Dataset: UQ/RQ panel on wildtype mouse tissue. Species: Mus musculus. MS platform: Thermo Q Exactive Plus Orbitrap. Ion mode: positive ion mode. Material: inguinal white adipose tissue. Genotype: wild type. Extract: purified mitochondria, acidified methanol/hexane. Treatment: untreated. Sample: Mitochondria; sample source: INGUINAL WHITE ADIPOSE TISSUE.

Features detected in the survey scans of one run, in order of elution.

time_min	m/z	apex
4.44	923.2	2.9e4
4.44	812.7	2.5e4
4.44	833.6	2.5e4
4.44	621.5	2.2e4
4.44	805.6	1.8e4
4.45	687.4	9.7e4
4.45	613.4	6.6e4
4.45	780.5	6.4e4
4.45	960.7	5.5e4
4.45	715.4	5.5e4
4.45	794.7	4.6e4
4.45	824.7	3.8e4
4.45	760.6	3.7e4
4.45	676.5	2.9e4
4.45	941.7	2.8e4
4.45	879.6	2.7e4
4.45	635.5	2.0e4
4.45	952.2	1.9e4
4.45	677.0	1.6e4
4.46	768.6	7.5e4
4.46	687.5	4.8e4
4.46	669.4	4.7e4
4.46	655.0	1.6e4
4.47	707.4	8.7e4
4.47	787.6	2.8e4
4.48	636.6	9.7e4
4.48	628.5	6.1e4
4.48	756.6	3.3e4
4.48	853.7	2.2e4
4.49	659.5	5.9e4
4.49	986.6	5.1e4
4.49	842.7	3.1e4
4.49	703.5	2.3e4
4.49	713.1	1.8e4
4.50	860.6	9.0e4
4.50	716.2	8.2e4
4.50	700.6	7.3e4
4.50	612.6	6.3e4
4.50	718.2	4.1e4
4.50	692.6	3.9e4
4.50	820.7	3.5e4
4.50	746.6	3.0e4
4.50	871.2	2.9e4
4.50	623.6	2.0e4
4.51	757.6	7.8e4
4.51	688.5	7.7e4
4.51	613.5	6.7e4
4.51	682.5	6.0e4
4.51	799.6	5.7e4
4.51	654.6	5.6e4
4.51	803.6	5.5e4
4.51	733.4	5.1e4
4.51	787.6	4.9e4
4.51	682.6	4.0e4
4.51	795.5	3.0e4
4.51	671.6	2.6e4
4.51	676.6	2.4e4
4.51	677.5	2.1e4
4.51	632.6	1.9e4
4.51	735.1	1.4e4
4.52	694.6	9.1e4
4.52	684.6	7.8e4
4.52	617.5	7.3e4
4.52	804.6	7.3e4
4.52	772.6	7.1e4
4.52	769.5	6.1e4
4.52	668.5	3.8e4
4.53	750.7	7.5e4
4.53	915.7	6.2e4
4.53	761.6	6.0e4
4.53	736.6	5.9e4
4.53	778.6	5.1e4
4.53	782.7	4.8e4
4.53	749.5	4.4e4
4.53	686.2	3.9e4
4.53	629.6	3.5e4
4.53	855.7	3.0e4
4.53	875.7	2.8e4
4.53	711.6	1.9e4
4.54	639.5	9.9e4
4.54	759.6	9.8e4
4.54	689.5	9.0e4
4.54	787.6	8.1e4
4.54	757.6	7.8e4
4.54	808.7	7.7e4
4.54	798.6	7.4e4
4.54	773.6	7.2e4
4.54	852.7	7.1e4
4.54	742.5	7.1e4
4.54	615.6	7.0e4
4.54	896.7	7.0e4
4.54	672.5	6.7e4
4.54	974.8	6.3e4
4.54	746.6	6.2e4
4.54	789.6	6.2e4
4.54	601.5	6.1e4
4.54	771.6	6.1e4
4.54	816.6	6.1e4
4.54	844.6	6.0e4
4.54	856.7	5.8e4
